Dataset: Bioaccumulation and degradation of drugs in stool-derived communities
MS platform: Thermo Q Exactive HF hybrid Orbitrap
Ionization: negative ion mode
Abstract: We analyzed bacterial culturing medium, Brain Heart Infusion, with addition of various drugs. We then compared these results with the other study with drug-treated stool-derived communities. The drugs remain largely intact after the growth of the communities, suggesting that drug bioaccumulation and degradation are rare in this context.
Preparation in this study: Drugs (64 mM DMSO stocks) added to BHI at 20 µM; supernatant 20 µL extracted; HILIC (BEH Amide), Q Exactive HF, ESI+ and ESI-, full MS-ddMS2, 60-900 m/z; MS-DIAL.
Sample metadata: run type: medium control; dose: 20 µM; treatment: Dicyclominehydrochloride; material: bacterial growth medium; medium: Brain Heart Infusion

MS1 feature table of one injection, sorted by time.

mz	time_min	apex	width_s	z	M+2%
257.819	0.68	2.2e5	6	-	-
126.055	0.68	1.9e5	6	-	-
351.918	0.68	1.6e5	5	-	-
60.474	0.68	1.4e5	5	-	-
185.865	0.68	1.3e5	7	-	-
207.008	0.68	1.3e5	21	-	-
195.906	0.69	1.5e6	5	-	-
149.027	0.69	9.7e5	7	-	-
243.899	0.69	7.0e5	5	-	-
264.088	0.69	5.6e5	5	1	-
102.985	0.69	5.4e5	5	-	-
232.028	0.69	3.8e5	6	-	-
122.893	0.69	3.0e5	5	-	-
349.115	0.69	2.9e5	5	-	-
162.939	0.69	2.6e5	5	-	-
240.902	0.69	2.6e5	5	-	-
255.822	0.69	1.8e5	7	-	-
368.146	0.69	1.8e5	5	-	-
149.912	0.69	1.6e5	4	-	-
140.071	0.69	1.4e5	10	-	-
60.475	0.69	1.4e5	5	-	-
239.067	0.70	1.2e6	3	1	-
337.993	0.70	4.0e5	4	-	-
153.019	0.70	2.9e5	3	-	-
213.916	0.70	2.5e5	4	-	-
278.068	0.70	2.4e5	6	-	-
388.136	0.70	2.3e5	5	-	-
63.992	0.70	1.5e5	5	-	-
253.047	0.70	1.5e5	4	-	-
316.102	0.70	1.5e5	7	-	-
140.017	0.70	1.4e5	7	-	-
249.922	0.70	1.3e5	5	-	-
419.215	0.70	1.3e5	5	-	-
265.104	0.70	8.7e5	5	1	-
87.008	0.70	4.3e5	8	-	-
242.900	0.70	2.9e5	5	-	-
290.009	0.70	1.9e5	5	-	-
362.157	0.70	1.8e5	4	-	-
352.118	0.70	1.7e5	5	-	-
272.076	0.70	1.3e5	4	-	-
190.050	0.71	6.1e5	8	-	-
168.041	0.71	4.5e5	2	-	-
221.078	0.71	3.5e5	5	-	-
269.078	0.71	3.3e5	5	-	-
405.199	0.71	2.9e5	4	-	-
385.993	0.71	1.4e5	5	-	-
590.247	0.71	1.4e5	5	-	-
128.017	0.72	7.2e5	9	-	-
411.131	0.72	3.2e5	6	-	-
172.007	0.72	2.2e5	8	-	-
255.062	0.72	2.1e5	4	-	-
243.060	0.72	1.8e5	4	-	-
171.946	0.72	1.8e5	3	-	-
159.049	0.72	1.7e5	6	-	-
174.001	0.72	1.5e5	2	-	-
103.021	0.72	1.4e5	4	-	-
343.126	0.72	1.3e5	4	-	-
187.042	0.73	1.5e6	2	-	-
188.949	0.73	9.4e5	3	-	-
375.189	0.73	7.2e5	6	1	-
175.061	0.73	7.0e5	8	-	-
157.011	0.73	4.7e5	2	-	-
186.045	0.73	3.7e5	2	-	-
104.043	0.73	3.3e5	4	-	-
144.959	0.73	2.2e5	2	-	-
102.055	0.73	1.8e5	3	-	-
232.975	0.73	1.6e5	2	-	-
256.065	0.73	1.6e5	6	-	-
299.089	0.73	1.5e5	4	-	-
354.131	0.73	1.3e5	6	-	-
305.216	0.73	1.3e5	8	-	-
125.035	0.73	6.4e5	5	-	-
209.066	0.73	5.2e5	2	-	-
292.115	0.73	3.2e5	3	-	-
320.074	0.73	3.1e5	4	-	-
179.001	0.73	2.5e5	5	-	-
112.040	0.73	2.2e5	5	-	-
280.130	0.73	1.8e5	4	-	-
111.008	0.73	1.8e5	5	-	-
417.199	0.73	1.5e5	5	-	-
362.993	0.73	1.5e5	3	-	-
313.104	0.73	1.4e5	4	-	-
116.071	0.74	1.2e6	35	-	-
218.013	0.74	9.5e5	3	1	-
144.991	0.74	5.9e5	11	-	-
216.056	0.74	5.9e5	2	-	-
268.060	0.74	3.7e5	3	-	-
209.004	0.74	3.1e5	17	-	-
246.078	0.74	2.7e5	6	-	-
190.017	0.74	2.5e5	6	-	-
286.120	0.74	2.4e5	6	-	-
227.140	0.74	2.1e5	10	-	-
254.013	0.74	1.9e5	2	-	-
233.028	0.74	1.7e5	3	-	-
242.093	0.74	1.6e5	7	-	-
253.119	0.74	1.5e5	6	-	-
368.219	0.74	1.3e5	13	-	-
278.124	0.74	1.3e5	2	-	-
68.995	0.75	1.5e6	22	-	-
180.066	0.75	9.6e5	24	-	-
250.072	0.75	7.3e5	5	-	-
175.097	0.75	4.9e5	3	-	-
155.011	0.75	4.1e5	3	-	-
184.097	0.75	3.8e5	4	-	-
127.000	0.75	2.7e5	9	-	-
277.184	0.75	2.4e5	5	-	-
170.045	0.75	2.1e5	5	-	-
342.172	0.75	1.9e5	3	-	-
244.028	0.75	1.6e5	2	-	-
295.130	0.75	1.5e5	7	-	-
231.068	0.75	1.4e5	2	-	-
385.188	0.75	1.4e5	4	-	-
119.034	0.75	1.3e6	4	-	-
94.994	0.75	1.2e6	4	-	-
246.067	0.75	6.2e5	3	-	-
71.013	0.75	5.8e5	4	-	-
527.252	0.75	4.3e5	5	1	-
243.099	0.75	3.9e5	8	-	-
183.072	0.75	3.9e5	2	-	-
332.125	0.75	3.1e5	6	-	-
249.098	0.75	2.5e5	3	-	-
162.838	0.75	2.3e5	8	-	-
233.084	0.75	1.5e5	2	-	-
267.070	0.75	1.4e5	2	-	-
219.008	0.75	1.3e5	7	-	-
250.108	0.76	7.6e5	4	1	-
245.093	0.76	5.2e5	4	-	-
303.125	0.76	4.8e5	3	-	-
290.034	0.76	3.7e5	5	-	-
147.026	0.76	3.7e5	4	-	-
152.035	0.76	3.4e5	6	-	-
91.054	0.76	2.0e5	5	-	-
291.200	0.76	2.0e5	5	-	-
216.930	0.77	4.0e5	3	-	-
386.198	0.77	2.2e5	4	-	-
289.141	0.77	2.0e5	4	-	-
317.078	0.77	1.6e5	4	-	-
145.031	0.77	1.5e5	4	-	-
134.864	0.77	1.4e5	8	-	-
289.121	0.77	1.4e5	13	-	-
281.025	0.77	1.4e5	6	-	-
87.044	0.77	8.6e5	3	-	-
411.103	0.77	3.8e5	4	-	-
208.061	0.77	3.8e5	6	-	-
345.135	0.77	1.8e5	5	-	-
181.069	0.77	1.6e5	9	-	-
209.093	0.77	1.4e5	9	-	-
253.002	0.78	1.4e6	3	-	-
173.056	0.78	2.8e5	2	-	-
230.960	0.78	1.8e5	2	-	-
213.124	0.78	1.7e5	6	-	-
221.012	0.78	1.3e5	6	-	-
496.283	0.79	3.0e5	4	-	-
325.140	0.79	2.9e5	6	-	-
237.041	0.79	2.8e5	4	-	-
358.167	0.79	2.7e5	3	-	-
317.125	0.79	2.6e5	4	-	-
303.083	0.79	2.4e5	7	-	-
132.867	0.79	2.1e5	10	-	-
293.055	0.79	1.8e5	4	-	-
188.002	0.79	1.4e5	5	-	-
309.101	0.80	1.2e6	3	1	-
376.157	0.80	9.5e5	3	1	-
329.013	0.80	6.6e5	5	-	-
201.088	0.80	6.2e5	5	-	-
251.070	0.80	6.1e5	6	-	-
153.041	0.80	5.6e5	4	-	-
255.135	0.80	5.4e5	5	-	-
362.141	0.80	3.9e5	3	-	-
156.030	0.80	3.0e5	3	-	-
441.168	0.80	2.6e5	3	-	-
165.019	0.80	2.5e5	5	-	-
420.182	0.80	2.5e5	4	-	-
370.016	0.80	2.4e5	5	-	-
195.077	0.80	2.4e5	4	-	-
313.032	0.80	1.5e5	10	-	-
457.068	0.80	1.4e5	2	-	-
196.061	0.80	1.5e6	5	-	-
389.154	0.80	7.6e5	4	1	-
219.059	0.80	6.5e5	4	-	-
232.119	0.80	4.6e5	3	-	-
184.080	0.80	3.4e5	5	-	-
283.007	0.80	3.3e5	5	-	-
366.166	0.80	3.1e5	3	-	-
297.075	0.80	2.8e5	6	-	-
183.780	0.80	2.2e5	4	-	-
372.182	0.80	2.2e5	3	-	-
154.050	0.80	2.1e5	6	-	-
157.050	0.80	2.0e5	2	-	-
221.056	0.80	2.0e5	3	-	-
491.251	0.80	1.9e5	4	-	-
182.388	0.80	1.9e5	5	-	-
363.145	0.80	1.8e5	2	-	-
240.088	0.80	1.6e5	5	-	-
194.979	0.80	1.5e5	4	-	-
213.022	0.80	1.4e5	5	-	-
152.071	0.80	1.4e5	6	-	-
324.010	0.81	3.7e5	5	-	-
248.060	0.81	3.4e5	4	-	-
266.115	0.81	2.8e5	4	-	-
509.209	0.81	2.8e5	3	-	-
467.097	0.81	2.7e5	4	-	-
413.209	0.81	2.7e5	2	-	-
427.224	0.81	2.4e5	3	-	-
229.083	0.81	2.2e5	6	-	-
169.017	0.81	2.2e5	4	-	-
354.082	0.81	1.7e5	3	-	-
453.272	0.81	1.6e5	5	-	-
311.125	0.81	1.6e5	4	-	-
282.019	0.81	1.5e5	3	-	-
94.029	0.81	1.4e5	7	-	-
480.172	0.82	1.0e6	3	1	-
301.141	0.82	9.2e5	5	1	-
243.135	0.82	8.4e5	4	-	-
331.156	0.82	7.1e5	2	-	-
295.110	0.82	6.5e5	3	-	-
357.167	0.82	5.0e5	5	-	-
328.157	0.82	4.7e5	4	-	-
227.089	0.82	3.6e5	3	-	-
197.056	0.82	3.2e5	4	-	-
269.151	0.82	3.0e5	8	-	-
171.029	0.82	2.5e5	5	-	-
187.061	0.82	2.0e5	3	-	-
157.014	0.82	1.9e5	5	-	-
179.038	0.82	1.9e5	4	-	-
214.072	0.82	1.9e5	11	-	-
192.023	0.82	1.8e5	5	-	-
260.078	0.82	1.8e5	5	-	-
172.991	0.82	1.7e5	5	-	-
299.161	0.82	1.5e5	6	-	-
439.257	0.82	1.5e5	7	-	-
193.053	0.82	1.4e5	6	-	-
133.991	0.82	1.4e5	5	-	-
216.087	0.82	1.5e6	7	1	-
84.950	0.82	1.2e6	7	-	-
374.144	0.82	9.5e5	4	1	-
151.006	0.82	8.3e5	5	-	-
425.209	0.82	4.4e5	5	-	-
189.040	0.82	4.0e5	5	-	-
257.078	0.82	3.8e5	5	-	-
138.055	0.82	3.5e5	13	-	-
233.012	0.82	3.2e5	5	-	-
410.210	0.82	2.7e5	3	-	-
232.028	0.82	2.7e5	3	-	-
247.109	0.82	2.5e5	4	-	-
226.018	0.82	2.5e5	11	-	-
394.198	0.82	2.5e5	4	-	-
290.107	0.82	2.2e5	4	-	-
316.119	0.82	1.9e5	4	-	-
323.014	0.82	1.8e5	12	-	-
154.033	0.82	1.6e5	6	-	-
72.774	0.82	1.5e5	4	-	-
234.044	0.82	1.5e5	2	-	-
321.110	0.82	1.5e5	6	-	-
538.293	0.82	1.4e5	2	-	-
275.125	0.82	1.4e5	3	-	-
173.002	0.82	1.4e5	9	-	-
381.019	0.82	1.4e5	12	-	-
285.146	0.82	1.3e5	9	-	-
283.130	0.83	6.9e5	12	1	-
112.016	0.83	5.8e5	3	-	-
194.045	0.83	5.3e5	4	-	-
182.028	0.83	3.6e5	9	-	-
246.991	0.83	3.4e5	3	-	-
102.019	0.83	3.3e5	4	-	-
424.226	0.83	2.6e5	2	-	-
103.003	0.83	2.0e5	2	-	-
246.044	0.83	1.9e5	4	-	-
110.691	0.83	1.7e5	3	-	-
173.926	0.83	1.7e5	6	-	-
263.035	0.83	1.7e5	7	-	-
229.937	0.83	1.6e5	8	-	-
218.997	0.83	1.6e5	5	-	-
315.922	0.83	1.6e5	4	-	-
72.775	0.83	1.6e5	4	-	-
244.029	0.83	1.4e5	2	-	-
252.037	0.83	1.4e5	6	-	-
154.014	0.83	1.4e5	5	-	-
467.081	0.83	1.4e5	3	-	-
342.204	0.84	1.2e6	5	1	-
425.173	0.84	6.9e5	3	-	-
194.996	0.84	6.3e5	7	-	-
389.052	0.84	5.5e5	6	1	-
200.056	0.84	4.3e5	3	-	-
142.050	0.84	4.3e5	13	-	-
173.062	0.84	4.2e5	5	-	-
257.067	0.84	3.9e5	8	-	-
148.043	0.84	3.9e5	13	-	-
256.950	0.84	2.6e5	4	-	-
119.036	0.84	2.5e5	4	-	-
340.188	0.84	2.0e5	5	-	-
444.156	0.84	1.9e5	3	-	-
304.048	0.84	1.9e5	5	-	-
456.194	0.84	1.9e5	2	-	-
272.114	0.84	1.6e5	6	-	-
286.177	0.84	1.6e5	5	-	-
154.087	0.84	1.4e5	7	-	-
381.116	0.84	1.3e5	2	-	-
229.119	0.84	1.3e6	8	1	-
231.077	0.84	1.1e6	5	1	-
254.067	0.84	8.2e5	3	-	-
332.059	0.84	7.3e5	5	-	-
215.067	0.84	4.0e5	3	-	-
288.109	0.84	3.9e5	5	-	-
262.097	0.84	3.7e5	4	-	-
303.099	0.84	2.7e5	5	-	-
487.144	0.84	2.2e5	3	-	-
432.145	0.84	2.0e5	3	-	-
446.291	0.84	1.8e5	5	-	-
242.093	0.84	1.8e5	4	-	-
297.109	0.84	1.7e5	2	-	-
85.029	0.84	1.6e5	7	-	-
308.081	0.84	1.6e5	5	-	-
412.083	0.84	1.4e5	2	-	-
391.024	0.84	1.3e5	3	-	-
237.088	0.85	2.8e5	3	-	-
279.057	0.85	2.6e5	5	-	-
334.056	0.85	2.3e5	7	-	-
217.065	0.85	2.1e5	5	-	-
135.010	0.85	1.9e5	4	-	-
432.181	0.85	1.5e5	4	-	-
114.019	0.86	7.0e5	5	-	-
75.008	0.86	2.4e5	6	-	-
149.024	0.86	2.1e5	6	-	-
303.131	0.86	1.9e5	5	-	-
234.061	0.86	1.6e5	2	-	-
325.119	0.86	1.1e6	6	1	-
134.046	0.86	8.2e5	5	-	-
272.125	0.86	7.9e5	5	1	-
129.019	0.86	4.9e5	3	-	-
253.083	0.86	4.5e5	4	-	-
241.047	0.86	4.4e5	3	-	-
243.081	0.86	3.1e5	3	-	-
143.045	0.86	2.1e5	5	-	-
601.159	0.86	1.8e5	5	-	-
105.016	0.86	1.5e5	3	-	-
239.997	0.86	1.5e5	5	-	-
296.082	0.87	3.7e5	5	-	-
199.072	0.87	1.9e5	6	-	-
206.012	0.87	1.7e5	6	-	-
169.014	0.87	1.6e5	3	-	-
137.035	0.87	1.3e5	10	-	-
538.209	0.88	7.5e5	3	1	-
143.034	0.88	7.4e5	5	-	-
182.045	0.88	5.7e5	7	-	-
80.964	0.88	2.2e5	7	-	-
79.956	0.88	2.0e5	5	-	-
567.247	0.88	1.9e5	3	-	-
99.044	0.88	1.8e5	3	-	-
484.214	0.88	1.7e5	3	-	-
207.008	0.88	1.6e5	2	-	-
96.959	0.88	1.4e5	5	-	-
260.104	0.89	1.2e6	5	1	-
468.247	0.89	1.2e6	4	1	-
272.104	0.89	1.1e6	5	1	-
169.061	0.89	9.4e5	5	1	-
318.110	0.89	8.4e5	5	1	-
304.079	0.89	3.4e5	5	-	-
276.113	0.89	3.3e5	9	-	-
168.066	0.89	2.2e5	7	-	-
113.008	0.89	1.8e5	3	-	-
286.141	0.89	8.2e5	5	1	-
341.044	0.89	7.9e5	4	-	-
197.129	0.89	5.8e5	4	-	-
277.096	0.89	4.6e5	5	-	-
355.076	0.89	4.5e5	3	-	-
301.083	0.89	3.3e5	4	1	-
127.039	0.89	2.5e5	5	-	-
517.231	0.89	2.4e5	3	-	-
181.061	0.89	2.1e5	3	-	-
306.110	0.89	1.4e5	4	-	-
357.130	0.89	1.3e5	4	-	-
438.165	0.89	1.3e5	3	-	-
478.220	0.89	1.3e5	2	-	-
275.104	0.90	1.2e6	4	-	-
309.109	0.90	1.1e6	6	-	-
482.262	0.90	9.7e5	4	1	-
277.060	0.90	7.6e5	6	1	-
219.077	0.90	5.6e5	7	-	-
60.280	0.90	5.4e5	5	-	-
329.191	0.90	3.4e5	8	-	-
181.098	0.90	3.3e5	4	-	-
248.077	0.90	2.7e5	5	-	-
502.231	0.90	2.6e5	4	-	-
169.098	0.90	2.5e5	5	-	-
299.079	0.90	2.4e5	5	-	-
204.088	0.90	2.3e5	3	-	-
325.044	0.90	2.2e5	4	-	-
477.246	0.90	2.0e5	3	-	-
537.166	0.90	2.0e5	3	-	-
505.230	0.91	1.0e6	5	1	-
483.212	0.91	7.8e5	4	-	-
514.231	0.91	6.1e5	4	-	-
60.279	0.91	5.4e5	5	-	-
242.117	0.91	4.5e5	5	-	-
386.114	0.91	4.3e5	3	-	-
386.157	0.91	2.8e5	4	-	-
145.033	0.91	2.5e5	2	-	-
596.331	0.91	2.1e5	5	-	-
152.035	0.91	2.0e5	5	-	-
